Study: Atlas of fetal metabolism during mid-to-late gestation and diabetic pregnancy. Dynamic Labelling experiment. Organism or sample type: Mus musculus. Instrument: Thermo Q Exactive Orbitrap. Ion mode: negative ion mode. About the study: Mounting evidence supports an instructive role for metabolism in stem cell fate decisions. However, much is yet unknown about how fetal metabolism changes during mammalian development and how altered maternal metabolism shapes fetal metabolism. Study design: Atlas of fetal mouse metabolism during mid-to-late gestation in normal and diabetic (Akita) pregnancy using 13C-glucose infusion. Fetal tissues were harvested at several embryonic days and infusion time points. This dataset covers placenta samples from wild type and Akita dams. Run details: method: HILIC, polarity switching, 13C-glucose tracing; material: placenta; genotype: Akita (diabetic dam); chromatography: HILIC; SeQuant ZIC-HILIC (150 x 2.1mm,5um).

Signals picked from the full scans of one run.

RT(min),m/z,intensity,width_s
3.16,185.0552,2.4e4,37
3.16,78.9653,1.4e4,70
3.16,294.1776,1.3e4,64
3.16,310.1143,1.2e4,17
3.16,289.0404,1.2e4,14
3.16,161.0632,1.1e4,17
3.16,278.0784,1.1e4,14
3.16,167.0158,1.1e4,14
3.16,328.1541,8.8e3,64
3.21,203.1022,5.6e4,54
3.21,149.0452,4.5e4,24
3.21,255.0875,2.8e4,27
3.21,166.0588,2.7e4,77
3.21,150.0213,1.2e4,20
3.21,227.9908,1.0e4,14
3.21,131.0335,9.8e3,38
3.21,133.0643,9.7e3,61
3.26,196.0270,2.0e5,27
3.26,163.0384,5.9e4,27
3.26,220.9347,3.1e4,130
3.26,203.0310,3.0e4,20
3.26,312.1706,2.3e4,162
3.26,360.0699,2.1e4,24
3.26,282.9094,1.8e4,74
3.26,112.0500,1.5e4,67
3.26,327.9834,1.1e4,27
3.32,178.0163,1.6e5,26
3.32,151.0108,4.9e4,13
3.32,258.0762,3.4e4,34
3.38,89.0166,1.7e5,27
3.38,135.0434,7.2e4,30
3.38,89.0450,5.1e4,27
3.38,288.0700,4.9e4,27
3.38,279.0666,4.0e4,16
3.38,145.9818,3.7e4,36
3.38,213.0629,3.4e4,36
3.38,148.0486,3.2e4,13
3.38,126.9034,3.1e4,84
3.38,456.8322,3.0e4,67
3.43,160.0598,1.6e5,47
3.43,201.0559,7.3e4,27
3.43,416.8397,5.7e4,67
3.43,288.9843,3.9e4,30
3.43,364.1052,3.5e4,13
3.43,260.9276,2.6e4,100
3.43,187.0834,1.8e4,40
3.43,144.1094,1.8e4,207
3.49,89.0280,1.7e5,27
3.49,270.9740,1.0e5,23
3.49,89.0352,9.1e4,17
3.49,327.0833,6.9e4,30
3.49,90.0171,5.5e4,27
3.49,302.0643,5.4e4,23
3.49,201.0365,4.4e4,20
3.49,193.0604,3.3e4,33
3.49,300.1105,3.3e4,20
3.49,320.8940,3.2e4,30
3.54,115.0189,1.9e5,23
3.54,71.0123,1.8e5,20
3.54,94.0371,9.5e4,27
3.54,221.0108,7.8e4,20
3.54,192.9965,7.2e4,23
3.54,114.0226,5.3e4,20
3.54,276.0838,5.1e4,23
3.54,292.1387,4.5e4,54
3.54,266.0882,4.2e4,27
3.54,286.8890,3.3e4,46
3.54,359.1230,3.0e4,23
3.54,269.9777,2.8e4,27
3.54,237.0866,2.7e4,27
3.54,326.1861,2.3e4,238
3.54,72.9916,2.1e4,36
3.60,89.0312,1.9e5,20
3.60,89.0289,1.1e5,27
3.60,310.8761,8.0e4,96
3.60,350.8683,6.1e4,93
3.60,350.1073,4.5e4,44
3.60,230.1130,4.1e4,30
3.60,321.0098,3.1e4,103
3.60,167.0522,2.6e4,196
3.60,133.0296,2.2e4,23
3.60,168.0802,2.1e4,183
3.60,202.0707,1.8e4,26
3.60,280.9015,1.8e4,77
3.65,317.1238,1.4e5,33
3.65,92.0363,1.0e5,17
3.65,223.0380,3.7e4,20
3.65,180.9246,3.2e4,46
3.65,352.8602,2.7e4,23
3.65,393.9548,2.2e4,63
3.71,73.0279,1.0e5,33
3.71,217.0510,6.5e4,10
3.71,328.0435,5.9e4,40
3.71,202.0275,5.8e4,26
3.71,246.8965,5.6e4,43
3.71,198.9528,4.1e4,46
3.71,251.0773,4.0e4,53
3.71,177.0322,3.5e4,20
3.71,246.0558,3.0e4,59
3.71,248.0527,1.8e4,23
3.77,308.1237,6.4e4,26
3.77,219.0759,3.8e4,39
3.77,360.0696,3.6e4,23
3.77,177.0905,1.4e4,107
3.77,328.1539,1.1e4,52
3.77,163.1112,1.1e4,26
3.82,204.0625,9.2e4,40
3.82,222.0287,6.4e4,20
3.82,149.0439,2.8e4,23
3.82,224.0110,2.4e4,33
3.82,192.0649,2.3e4,13
3.82,209.0892,2.1e4,83
3.82,205.1583,1.9e4,135
3.82,72.0076,1.5e4,49
3.82,124.0501,1.3e4,52
3.82,215.1023,1.3e4,19
3.82,174.0755,1.2e4,13
3.82,145.0441,8.7e3,26
3.87,159.0759,1.7e5,13
3.87,221.0108,1.2e5,19
3.87,306.0564,5.3e4,13
3.87,164.0564,4.5e4,23
3.87,173.9826,4.2e4,16
3.87,213.0114,3.0e4,13
3.87,185.0916,2.7e4,36
3.87,415.1813,2.5e4,23
3.87,224.0815,1.2e4,49
3.87,296.2580,1.0e4,49
3.92,156.1013,1.7e5,29
3.92,182.9218,1.2e4,16
3.92,147.0646,1.1e4,19
3.92,133.0642,1.1e4,46
3.98,155.0082,1.8e5,16
3.98,162.9588,1.5e5,39
3.98,265.0430,9.8e4,23
3.98,218.1019,5.4e4,29
3.98,173.0075,3.5e4,13
3.98,305.0353,3.3e4,19
3.98,190.0082,3.0e4,29
3.98,110.0344,3.0e4,39
3.98,110.0232,2.9e4,46
3.98,196.0712,2.3e4,23
3.98,255.9803,1.7e4,39
3.98,371.0064,1.5e4,13
3.98,239.0634,1.4e4,19
3.98,260.1277,1.3e4,49
3.98,168.0649,1.0e4,26
3.98,185.9629,9.2e3,13
3.98,166.0621,7.5e3,16
4.03,279.0376,1.9e5,26
4.03,189.0865,1.2e5,23
4.03,322.1128,8.7e4,36
4.03,150.0156,8.6e4,36
4.03,195.0430,5.9e4,16
4.03,296.0986,3.7e4,32
4.03,200.0550,2.5e4,23
4.03,176.0549,2.2e4,26
4.03,372.1029,1.6e4,13
4.03,166.0064,1.6e4,19
4.03,281.0173,1.2e4,13
4.03,433.9472,1.1e4,19
4.03,199.0709,1.0e4,39
4.03,120.9949,1.0e4,46
4.03,170.0443,9.4e3,23
4.09,245.0765,1.2e5,23
4.09,198.1120,9.1e4,29
4.09,232.9233,2.8e4,42
4.09,310.0952,2.4e4,29
4.09,267.0586,1.9e4,19
4.09,244.0925,1.8e4,29
4.09,135.0645,1.6e4,20
4.09,128.0285,1.4e4,19
4.09,190.0706,1.3e4,19
4.09,185.0553,1.2e4,30
4.14,197.0041,9.8e4,20
4.14,278.9501,5.0e4,20
4.14,262.9762,4.9e4,20
4.14,293.0505,4.1e4,13
4.14,236.9967,3.9e4,20
4.14,302.9684,3.8e4,16
4.14,206.0045,3.7e4,16
4.14,126.0180,3.5e4,23
4.14,150.0115,3.5e4,26
4.14,91.0385,3.0e4,20
4.14,134.0217,2.7e4,20
4.14,253.0487,2.6e4,20
4.14,318.9424,2.6e4,20
4.14,139.0496,2.3e4,33
4.14,192.9883,2.3e4,16
4.14,384.9137,2.1e4,13
4.14,390.1137,1.8e4,13
4.14,346.0549,1.8e4,16
4.14,368.9399,1.7e4,13
4.14,140.9846,1.7e4,66
4.14,254.9631,1.6e4,13
4.14,210.0427,1.5e4,23
4.14,118.0030,1.2e4,58
4.14,213.1482,8.4e3,23
4.19,172.9855,7.9e4,23
4.19,404.1290,5.4e4,20
4.19,136.0266,5.2e4,23
4.19,144.0287,4.3e4,23
4.19,142.9903,3.9e4,13
4.19,318.0804,3.7e4,16
4.19,182.0114,2.3e4,16
4.19,212.9781,2.3e4,20
4.19,92.0238,2.3e4,29
4.19,214.9703,2.3e4,20
4.19,337.0848,2.3e4,46
4.19,82.0283,2.2e4,141
4.19,324.0732,2.1e4,13
4.19,281.0531,2.1e4,20
4.19,447.2076,1.9e4,32
4.19,209.0528,1.8e4,16
4.19,220.0156,1.6e4,16
4.19,295.9727,1.6e4,26
4.19,288.1067,1.5e4,13
4.19,411.1249,1.5e4,29
4.19,174.0393,1.5e4,16
4.19,244.0427,1.2e4,13
4.19,138.0543,8.9e3,26
4.25,144.0438,1.3e5,20
4.25,187.0709,1.3e5,29
4.25,146.0594,1.2e5,20
4.25,244.9044,1.0e5,103
4.25,207.0760,8.5e4,20
4.25,168.0261,8.1e4,23
4.25,313.1367,7.2e4,13
4.25,218.0187,5.5e4,20
4.25,343.1104,5.4e4,13
4.25,130.0794,4.7e4,23
4.25,229.0579,2.7e4,13
4.25,267.0973,2.6e4,29
4.25,245.0379,2.5e4,16
4.25,135.0338,2.4e4,16
4.25,168.0566,2.2e4,138
4.25,208.0188,1.9e4,16
4.25,137.0227,1.8e4,30
4.25,194.9043,1.3e4,39
4.25,207.0480,1.3e4,13
4.25,201.0866,1.2e4,33
4.25,184.0001,1.2e4,16
4.25,245.9972,1.1e4,13
4.25,455.0833,9.1e3,16
4.31,74.0232,1.3e5,26
4.31,98.0232,1.0e5,30
4.31,130.0805,8.6e4,35
4.31,219.0971,5.6e4,33
4.31,176.0701,3.6e4,23
4.31,104.0337,3.5e4,23
4.31,278.1232,2.9e4,33
4.31,84.0439,2.9e4,23
4.31,176.0006,2.9e4,13
4.31,262.8706,2.1e4,56
4.31,253.9049,1.8e4,42
4.31,121.0503,1.7e4,80
4.31,253.1181,1.5e4,20
4.31,70.0283,1.4e4,16
4.31,132.8663,1.3e4,52
4.31,130.1016,1.2e4,13
4.31,134.8930,1.1e4,46
4.31,169.1218,1.1e4,49
4.31,187.9327,1.0e4,39
4.31,95.0235,8.7e3,36
4.36,204.9117,1.8e5,79
4.36,283.1626,6.9e4,16
4.36,122.9741,5.6e4,60
4.36,158.0806,5.5e4,38
4.36,170.0779,5.2e4,16
4.36,131.0827,4.6e4,35
4.36,113.0228,4.5e4,26
4.36,260.8785,3.7e4,26
4.36,161.0439,3.6e4,29
4.36,226.0819,3.1e4,23
4.36,225.0537,3.0e4,26
4.36,326.8499,2.9e4,36
4.36,174.0154,2.8e4,20
4.36,178.9323,2.7e4,79
4.36,166.0454,2.6e4,76
4.36,113.0592,2.3e4,138
4.36,418.1814,1.8e4,54
4.36,283.0671,1.8e4,13
4.36,417.1777,1.8e4,29
4.36,366.8421,1.7e4,42
4.36,208.9843,1.6e4,46
4.36,359.1227,1.5e4,29
4.36,214.0686,1.5e4,23
4.36,206.9099,1.5e4,52
4.36,307.1649,1.5e4,110
4.36,229.0703,1.2e4,52
4.36,173.9559,1.2e4,26
4.36,294.1081,1.1e4,17
4.36,227.1638,1.0e4,49
4.36,105.0541,8.8e3,39
4.42,185.0204,1.6e5,26
4.42,337.0426,8.9e4,26
4.42,203.0658,6.9e4,29
4.42,301.1190,5.2e4,19
4.42,204.9691,3.5e4,13
4.42,366.1021,3.0e4,29
4.42,210.0910,1.8e4,16
4.42,221.0652,1.5e4,16
4.42,253.0372,1.3e4,13
4.42,365.1337,1.1e4,13
4.42,241.0706,1.1e4,42
4.42,153.0904,1.0e4,26
4.42,126.0545,8.5e3,49
4.47,101.0228,1.7e5,26
4.47,205.0079,6.3e4,19
4.47,103.0133,3.9e4,16
4.47,137.0340,3.6e4,89
4.47,246.9798,2.7e4,13
4.47,220.9430,2.4e4,13
4.47,288.9905,2.3e4,13
4.47,404.1654,1.9e4,44
4.47,123.0048,1.6e4,19
4.47,256.0924,1.4e4,20
4.53,294.9919,1.3e5,16
4.53,188.0345,6.9e4,22
4.53,183.0258,5.3e4,25
4.53,270.1004,3.4e4,25
4.53,293.9958,3.4e4,16
4.53,166.0601,3.2e4,116
4.53,180.0987,3.2e4,19
4.53,255.1088,2.6e4,28
4.53,141.0152,2.4e4,22
4.53,239.0583,1.9e4,139
4.53,342.1212,1.7e4,13
4.57,85.0279,1.9e5,37
4.57,155.0445,1.2e5,28
4.57,319.0751,9.4e4,16
4.57,142.9945,9.4e4,28
4.57,100.0388,8.6e4,19
4.57,224.0889,7.8e4,25
4.57,286.0895,5.6e4,28
4.57,492.1688,5.4e4,18
4.57,180.0320,4.9e4,28
4.57,265.1215,3.5e4,12
4.57,329.0465,3.5e4,19
4.57,338.0465,2.2e4,19
4.57,78.9654,2.0e4,142
4.57,410.9912,2.0e4,12
4.57,240.1420,1.8e4,187
4.57,199.0363,1.6e4,18
4.57,345.0201,1.5e4,15
4.63,305.0279,1.5e5,25
4.63,160.0962,1.4e5,25
4.63,113.0340,1.3e5,18
4.63,225.0978,1.0e5,15
4.63,267.0604,1.0e5,18
4.63,470.1868,9.5e4,18
4.63,322.0584,8.2e4,12
4.63,157.0238,8.0e4,18
4.63,293.1131,5.6e4,34
4.63,348.0895,4.6e4,25
4.63,351.0541,4.6e4,22
4.63,535.1514,3.6e4,15
4.63,158.9684,2.4e4,28
4.63,221.0805,1.7e4,132
4.63,182.0556,1.7e4,16
4.63,230.1022,1.6e4,29
4.63,350.1075,1.6e4,26
4.63,302.0633,1.3e4,18
4.67,259.1287,1.8e5,41
4.67,264.1076,1.4e5,18
4.67,158.1170,1.1e5,25
4.67,281.0876,1.1e5,21
4.67,187.0834,8.4e4,37
4.67,116.0654,8.1e4,15
4.67,307.1034,7.7e4,22
4.67,316.0649,4.1e4,18
4.67,478.1587,3.5e4,18
4.67,189.0753,3.3e4,34
4.67,584.3006,3.2e4,15
4.67,165.0752,2.5e4,12
4.67,178.0529,2.4e4,47
4.67,236.1039,1.9e4,226
4.67,159.0282,1.7e4,25
4.67,508.1423,1.5e4,15
4.67,97.0279,1.4e4,61
4.73,171.0758,1.7e5,24
4.73,268.0694,1.7e5,21
4.73,422.1063,1.3e5,18
4.73,615.3431,5.5e4,12
4.73,381.1861,5.5e4,15
4.73,157.0966,5.2e4,24
4.73,143.0333,4.5e4,60
4.73,192.0321,4.3e4,38
4.73,498.2644,3.9e4,12
4.73,116.0637,3.7e4,18
4.73,501.2292,3.4e4,12
4.73,849.5000,3.3e4,12
4.73,406.1959,3.2e4,12
4.73,220.1175,2.9e4,31
4.73,279.0974,2.7e4,24
4.73,211.1074,2.6e4,28
4.73,364.0636,2.6e4,22
4.73,173.0441,2.4e4,103
4.73,199.0960,1.9e4,110
4.73,188.0913,1.7e4,40
